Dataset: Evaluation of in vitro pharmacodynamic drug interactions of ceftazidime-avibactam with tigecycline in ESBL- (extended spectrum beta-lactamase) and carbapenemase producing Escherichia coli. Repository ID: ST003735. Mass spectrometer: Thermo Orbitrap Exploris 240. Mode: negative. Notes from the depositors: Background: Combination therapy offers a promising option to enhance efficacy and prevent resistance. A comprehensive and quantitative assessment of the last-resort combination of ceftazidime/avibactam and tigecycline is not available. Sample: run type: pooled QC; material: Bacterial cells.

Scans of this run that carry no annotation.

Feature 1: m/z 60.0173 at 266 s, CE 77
59.9855,1|60.0173,100

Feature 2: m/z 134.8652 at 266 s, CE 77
134.8656,100|134.8928,3

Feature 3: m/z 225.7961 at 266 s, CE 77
69.8851,3|71.1020,3|123.9022,22|125.9001,100|127.8977,27|136.8618,3|225.7959,23

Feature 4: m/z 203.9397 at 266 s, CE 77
47.9301,13|50.9703,13|63.9962,15|99.9749,12|106.0413,100|125.9003,32

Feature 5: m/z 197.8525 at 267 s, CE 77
61.9884,100|88.9778,5|127.9457,5|197.8529,6

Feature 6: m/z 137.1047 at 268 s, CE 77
59.0139,4|90.0957,1|92.9770,2|137.1047,100

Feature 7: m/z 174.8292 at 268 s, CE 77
50.8552,15|60.2588,15|60.9765,15|65.8563,16|70.5781,17|75.2533,14|100.3701,17|112.8722,14|174.8282,100

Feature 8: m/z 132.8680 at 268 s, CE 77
106.0409,1|132.8681,100

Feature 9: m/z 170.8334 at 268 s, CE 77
73.0131,8|154.0699,10|170.8334,100

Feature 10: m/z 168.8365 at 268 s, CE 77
69.0095,17|79.9128,10|152.0623,22|168.8369,100

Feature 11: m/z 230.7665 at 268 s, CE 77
67.6419,4|70.4593,4|132.8681,100

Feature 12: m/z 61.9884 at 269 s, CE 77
45.9935,8|61.9885,100

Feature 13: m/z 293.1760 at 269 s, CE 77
71.0138,5|192.1154,7|193.1600,5|220.1472,53|221.1548,100|236.1055,60|274.8818,5|293.1799,5

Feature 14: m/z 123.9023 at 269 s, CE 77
41.0147,18|82.0412,12|123.9023,100

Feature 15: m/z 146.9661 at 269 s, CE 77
45.9936,6|61.9885,100|71.0504,8|105.0467,3

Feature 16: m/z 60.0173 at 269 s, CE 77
60.0173,100

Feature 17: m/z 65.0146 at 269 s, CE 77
43.2132,1|65.0146,100

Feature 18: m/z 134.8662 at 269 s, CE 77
134.8306,1|134.8379,1|134.8656,100|134.8935,2|134.9077,1|135.0448,1

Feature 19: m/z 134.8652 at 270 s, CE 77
134.8304,1|134.8656,100|134.8920,2|134.9084,1

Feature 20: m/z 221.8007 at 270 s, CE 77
57.0285,1|59.9945,1|61.9885,2|123.9022,100|129.8687,1|132.8681,2|150.8364,1|221.8004,16

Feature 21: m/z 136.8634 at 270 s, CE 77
57.8925,1|59.0140,3|92.9771,3|117.1290,1|136.8631,100

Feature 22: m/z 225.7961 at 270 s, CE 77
73.9082,2|123.9023,22|125.9000,100|127.8975,25|225.7965,14

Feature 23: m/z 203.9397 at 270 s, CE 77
61.9882,7|94.9348,6|106.0412,100|123.9025,7|125.9001,9|132.8248,6|172.2189,6

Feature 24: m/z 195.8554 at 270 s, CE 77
44.3681,4|45.9936,5|61.9885,100|75.7382,4|95.9332,5|133.2009,5|190.6823,5

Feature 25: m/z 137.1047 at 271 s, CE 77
59.0139,3|77.9907,1|90.0959,1|92.9775,1|137.1047,100

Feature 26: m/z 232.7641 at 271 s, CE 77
132.8681,73|134.8656,100|214.9146,10|232.7652,11

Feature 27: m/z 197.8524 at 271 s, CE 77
49.9016,3|57.9956,3|61.9885,100|128.0511,4|140.1324,3

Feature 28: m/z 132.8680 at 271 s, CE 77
65.0146,1|106.0412,1|132.8681,100

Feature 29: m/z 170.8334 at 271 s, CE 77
58.9063,5|154.0692,9|170.8333,100

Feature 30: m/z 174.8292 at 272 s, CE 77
40.9865,16|42.3278,15|48.5792,15|100.4731,13|149.6961,17|174.8280,100
